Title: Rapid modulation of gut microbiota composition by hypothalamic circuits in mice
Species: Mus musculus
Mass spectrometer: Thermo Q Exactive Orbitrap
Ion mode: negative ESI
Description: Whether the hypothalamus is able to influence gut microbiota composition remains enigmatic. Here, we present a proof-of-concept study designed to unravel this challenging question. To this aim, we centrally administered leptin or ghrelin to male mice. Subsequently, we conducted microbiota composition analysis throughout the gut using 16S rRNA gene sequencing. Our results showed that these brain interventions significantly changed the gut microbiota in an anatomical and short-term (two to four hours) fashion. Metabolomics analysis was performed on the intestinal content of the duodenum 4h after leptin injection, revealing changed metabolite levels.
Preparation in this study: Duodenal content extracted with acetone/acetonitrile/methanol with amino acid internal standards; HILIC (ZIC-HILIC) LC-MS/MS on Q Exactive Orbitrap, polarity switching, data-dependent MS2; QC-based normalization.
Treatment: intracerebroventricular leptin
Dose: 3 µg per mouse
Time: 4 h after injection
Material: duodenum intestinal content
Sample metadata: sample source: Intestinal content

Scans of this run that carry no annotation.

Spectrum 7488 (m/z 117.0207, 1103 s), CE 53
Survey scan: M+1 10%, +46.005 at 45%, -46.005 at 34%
73.0298	100
73.8913	9
99.0098	11
99.9268	13
117.0208	21

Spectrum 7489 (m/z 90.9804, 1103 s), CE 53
50.1250	75
51.0028	73
53.8426	82
55.1470	81
58.7205	89
81.6442	100

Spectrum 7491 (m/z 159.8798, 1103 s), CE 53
59.9256	20
61.9884	100
76.0294	19
115.1060	20
141.8693	36
149.0566	21

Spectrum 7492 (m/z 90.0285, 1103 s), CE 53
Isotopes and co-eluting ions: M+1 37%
61.6365	59
90.0289	100

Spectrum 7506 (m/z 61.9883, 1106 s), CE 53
61.9883	100

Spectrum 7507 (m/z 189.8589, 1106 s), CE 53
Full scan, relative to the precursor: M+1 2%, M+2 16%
61.9884	100
80.0465	5
91.9905	8
93.0585	5
143.8665	55
161.8770	37
189.8600	8

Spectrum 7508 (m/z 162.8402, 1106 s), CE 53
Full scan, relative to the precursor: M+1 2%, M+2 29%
61.9884	29
74.0421	8
91.9926	17
162.8403	100

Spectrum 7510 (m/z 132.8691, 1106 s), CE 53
50.0096	16
68.9959	74
71.0140	29
91.9913	44
95.9989	19
115.0053	73
125.1034	22
132.8694	100

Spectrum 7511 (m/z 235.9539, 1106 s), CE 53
51.0536	5
52.0005	6
57.9044	6
58.9587	6
61.9884	100
81.1036	6
91.9930	19
157.8011	7
228.2341	7

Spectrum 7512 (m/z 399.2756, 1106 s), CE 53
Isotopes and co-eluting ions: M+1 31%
61.9885	50
78.0345	49
91.9894	100
91.9945	78
103.0284	55
262.2175	61
385.8469	56

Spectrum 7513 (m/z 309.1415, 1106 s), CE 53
61.9884	100
65.9595	15
83.0474	16
91.9916	37
134.1539	19
147.0306	16
153.0992	17
213.0421	19
255.2074	18
290.0696	17

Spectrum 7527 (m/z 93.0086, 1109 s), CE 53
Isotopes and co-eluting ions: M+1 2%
53.9551	70
56.5813	70
80.2148	100

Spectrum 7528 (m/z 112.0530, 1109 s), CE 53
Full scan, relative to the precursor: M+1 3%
58.7405	5
72.9964	5
112.0532	100

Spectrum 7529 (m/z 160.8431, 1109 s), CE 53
82.0899	10
91.9921	15
109.0035	8
146.8901	9
160.8435	100

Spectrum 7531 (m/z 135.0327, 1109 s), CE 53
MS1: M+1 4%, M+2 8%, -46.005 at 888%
65.0147	43
66.0099	17
89.0251	25
91.9904	11
92.0262	100
123.8987	8
135.0328	97

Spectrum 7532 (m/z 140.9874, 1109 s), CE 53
63.1025	94
73.9757	81
79.2526	85
98.3860	100
109.7357	85
113.3729	94

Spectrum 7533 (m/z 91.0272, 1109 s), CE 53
71.2754	84
73.5784	86
74.6865	100

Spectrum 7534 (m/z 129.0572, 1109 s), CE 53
51.8141	18
52.4069	19
80.0362	19
84.9437	100
86.3050	20
91.9921	29
99.5775	22
105.5285	21
111.4649	20

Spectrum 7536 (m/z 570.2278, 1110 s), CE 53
91.9893	100
105.9997	33
243.1131	27
391.2328	32

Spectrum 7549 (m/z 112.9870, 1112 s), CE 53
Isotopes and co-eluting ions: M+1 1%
68.9959	100
112.9870	3

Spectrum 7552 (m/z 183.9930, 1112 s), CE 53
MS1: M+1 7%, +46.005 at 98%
57.9758	21
68.9960	100
69.9993	78
113.9902	27

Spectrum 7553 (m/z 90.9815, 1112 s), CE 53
53.0057	92
57.0161	96
62.0913	83
75.0619	100
76.9455	97

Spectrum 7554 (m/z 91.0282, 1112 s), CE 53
56.4882	86
64.3697	82
74.4839	100
86.7002	96

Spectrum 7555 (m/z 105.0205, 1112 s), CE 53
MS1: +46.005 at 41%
56.5281	9
59.0139	100
59.8455	9
71.8572	9
85.0466	9
100.0912	12

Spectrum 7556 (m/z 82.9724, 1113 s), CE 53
80.0769	100

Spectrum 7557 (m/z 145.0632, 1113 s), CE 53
55.9697	81
80.0852	82
90.0271	83
91.9923	100
101.0734	93

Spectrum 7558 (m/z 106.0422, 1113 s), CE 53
66.9498	81
94.4407	88
99.6636	100

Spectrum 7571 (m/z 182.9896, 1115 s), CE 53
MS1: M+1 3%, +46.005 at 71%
68.9958	100
112.9869	25

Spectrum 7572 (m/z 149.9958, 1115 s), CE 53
50.8385	73
56.9338	71
61.8414	71
91.9932	100
143.5046	86

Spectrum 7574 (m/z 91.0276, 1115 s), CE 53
51.8130	94
52.1847	79
52.6945	79
53.6791	81
71.5533	100
